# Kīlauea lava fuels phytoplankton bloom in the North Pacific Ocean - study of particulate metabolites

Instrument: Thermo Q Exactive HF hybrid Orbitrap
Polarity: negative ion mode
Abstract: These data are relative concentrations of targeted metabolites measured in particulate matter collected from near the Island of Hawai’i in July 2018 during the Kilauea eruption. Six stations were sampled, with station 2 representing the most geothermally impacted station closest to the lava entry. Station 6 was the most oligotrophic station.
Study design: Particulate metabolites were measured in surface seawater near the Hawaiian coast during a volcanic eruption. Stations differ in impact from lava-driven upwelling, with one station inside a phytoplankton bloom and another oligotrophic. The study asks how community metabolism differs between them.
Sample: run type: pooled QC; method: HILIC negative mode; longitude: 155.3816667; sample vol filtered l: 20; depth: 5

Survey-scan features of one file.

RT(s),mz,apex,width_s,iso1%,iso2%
602,435.9231,9.1e4,7,-,-
602,626.1568,6.0e4,43,-,-
602,321.7332,5.8e4,20,-,-
602,172.8296,4.6e4,12,-,-
602,132.8575,4.0e4,5,-,-
602,98.0237,3.7e4,4,-,-
603,168.9159,1.7e5,61,-,-
603,226.0721,7.6e4,10,-,-
603,334.7129,7.5e4,14,-,-
603,244.7836,6.6e4,14,-,-
603,605.5175,5.2e4,20,-,-
603,626.1317,5.1e4,42,-,-
603,160.8414,4.7e4,5,-,-
604,60.9831,1.9e5,16,-,-
604,187.0971,1.1e5,8,-,-
604,93.9220,5.0e4,17,-,-
605,60.8694,1.4e5,11,-,-
606,365.8894,7.4e4,27,-,-
606,210.8400,6.6e4,13,-,-
606,84.0079,5.8e4,11,-,-
606,137.9396,5.1e4,16,-,-
606,253.0932,4.8e4,10,-,-
607,430.8359,7.7e4,9,-,-
608,170.9963,1.6e5,44,-,-
608,170.9131,1.5e5,54,-,-
608,172.9104,6.0e4,31,-,-
608,96.9534,4.1e4,10,-,-
609,262.7842,6.1e4,18,-,-
609,103.9978,4.4e4,6,-,-
610,370.8692,1.9e5,39,35,-
610,245.0434,1.8e5,17,-,-
610,366.8868,1.8e5,42,22,-
610,128.5149,7.4e4,5,-,-
610,442.8675,7.1e4,20,-,-
610,247.0405,5.9e4,18,-,-
610,196.8013,4.9e4,34,-,-
611,214.0806,7.3e4,21,-,-
611,355.9580,4.9e4,18,-,-
611,192.8055,3.9e4,8,-,-
613,268.9019,1.9e5,53,-,-
